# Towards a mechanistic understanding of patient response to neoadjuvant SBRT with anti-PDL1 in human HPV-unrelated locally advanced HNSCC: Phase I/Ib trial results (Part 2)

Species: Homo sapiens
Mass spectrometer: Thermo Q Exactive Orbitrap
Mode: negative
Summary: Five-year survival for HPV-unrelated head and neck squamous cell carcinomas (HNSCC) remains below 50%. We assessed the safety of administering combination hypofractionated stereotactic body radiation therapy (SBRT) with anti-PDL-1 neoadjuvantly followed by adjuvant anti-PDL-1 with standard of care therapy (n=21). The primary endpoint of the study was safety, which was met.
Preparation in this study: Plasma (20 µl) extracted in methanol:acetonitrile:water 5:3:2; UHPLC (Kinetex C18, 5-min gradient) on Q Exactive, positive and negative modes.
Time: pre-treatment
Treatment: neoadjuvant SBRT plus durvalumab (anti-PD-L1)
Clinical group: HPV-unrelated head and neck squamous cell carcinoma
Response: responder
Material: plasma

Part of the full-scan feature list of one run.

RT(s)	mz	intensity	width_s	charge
270	124.058	4.7e3	6	-
271	145.014	8.0e3	20	-
271	186.887	6.8e3	12	-
271	93.000	5.7e3	2	-
271	128.009	4.6e3	9	-
271	149.054	6.8e3	13	-
272	93.044	6.4e3	17	-
272	156.056	5.1e3	9	-
272	152.034	5.0e3	4	-
273	135.066	5.1e3	8	-
273	337.796	3.8e3	2	-
275	115.001	6.7e3	3	-
275	198.905	5.4e3	12	-
275	89.034	4.1e3	3	-
276	129.018	1.1e4	6	-
276	81.008	6.6e3	3	-
276	242.825	6.5e3	7	-
276	442.016	5.7e3	10	-
276	182.988	5.5e3	12	-
276	116.078	5.1e3	5	-
276	129.988	4.9e3	3	-
276	131.045	1.1e4	20	-
276	100.924	9.2e3	29	-
276	115.002	8.8e3	3	-
276	96.983	6.1e3	19	-
276	306.960	6.0e3	7	-
276	203.056	5.3e3	3	-
276	188.904	5.2e3	10	-
277	129.018	1.1e4	5	-
277	174.066	8.3e3	5	-
277	196.854	7.6e3	10	-
277	134.046	6.8e3	23	-
277	130.086	6.8e3	12	-
277	201.077	6.6e3	12	-
277	176.935	6.0e3	15	-
277	116.042	5.5e3	11	-
277	154.050	5.2e3	5	-
277	196.894	5.0e3	5	-
277	213.149	4.3e3	3	-
278	68.994	5.5e3	12	-
278	294.940	5.4e3	4	-
278	125.059	4.6e3	5	-
278	214.859	5.5e3	4	-
279	169.122	3.8e3	3	-
280	121.014	5.6e3	13	-
280	150.001	5.3e3	9	-
280	250.867	4.8e3	8	-
280	124.003	5.0e3	8	-
280	92.013	4.1e3	8	-
280	189.041	3.8e3	5	-
281	93.000	5.3e3	7	-
281	76.011	5.2e3	13	-
281	135.066	4.9e3	7	-
281	131.045	8.4e3	6	-
281	124.058	4.1e3	6	-
282	115.002	7.2e3	4	-
282	165.077	6.1e3	4	-
282	128.009	5.5e3	12	-
282	111.038	4.6e3	4	-
282	106.016	4.4e3	12	-
283	141.019	6.5e3	12	-
283	102.001	3.9e3	4	-
283	129.018	1.1e4	4	-
283	180.077	7.4e3	11	-
283	294.831	6.5e3	4	-
283	111.044	5.8e3	19	-
283	174.066	5.6e3	7	-
283	242.825	5.4e3	4	-
283	189.888	5.3e3	6	-
283	114.988	5.1e3	4	-
283	89.034	5.0e3	7	-
283	201.904	4.5e3	5	-
283	143.914	4.4e3	4	-
283	253.866	4.3e3	6	-
284	126.038	6.7e3	33	-
284	206.871	5.2e3	4	-
284	213.185	4.6e3	6	-
284	114.055	4.5e3	2	-
285	116.070	5.0e3	5	-
286	136.897	8.8e3	4	-
286	151.888	4.5e3	4	-
286	169.122	4.5e3	7	-
286	196.072	3.9e3	6	-
286	259.007	4.4e3	6	-
287	129.018	9.3e3	7	-
287	147.030	1.4e4	14	-
287	117.019	9.3e3	9	-
287	79.016	7.9e3	14	-
287	106.003	7.3e3	14	-
287	93.019	6.3e3	14	-
287	203.056	5.9e3	9	-
287	109.022	5.0e3	3	-
289	125.023	4.7e3	3	-
289	142.995	3.9e3	3	-
289	131.035	1.8e4	15	-
289	294.940	5.4e3	10	-
290	115.002	7.9e3	7	-
290	206.850	5.9e3	8	-
290	178.887	5.7e3	6	-
290	243.909	5.6e3	19	-
290	150.055	5.4e3	5	-
290	200.858	4.9e3	3	-
290	198.905	3.7e3	3	-
291	182.988	4.8e3	7	-
291	213.149	4.3e3	9	-
292	242.825	6.4e3	9	-
292	126.864	5.8e3	16	-
292	146.965	4.6e3	5	-
292	83.049	4.6e3	6	-
292	180.077	4.2e3	3	-
292	173.056	4.2e3	6	-
292	178.902	3.7e3	3	-
292	93.044	5.5e3	10	-
292	145.024	5.1e3	10	-
292	109.022	4.4e3	6	-
293	137.071	5.3e3	10	-
293	202.072	4.4e3	7	-
293	126.943	4.7e3	11	-
294	79.016	4.9e3	4	-
295	188.904	6.3e3	12	-
295	158.046	6.0e3	4	-
295	216.900	4.3e3	7	-
295	131.045	7.6e3	9	-
296	139.075	4.4e3	5	-
298	180.972	5.5e3	9	-
298	179.859	4.2e3	3	-
298	163.025	5.6e3	2	-
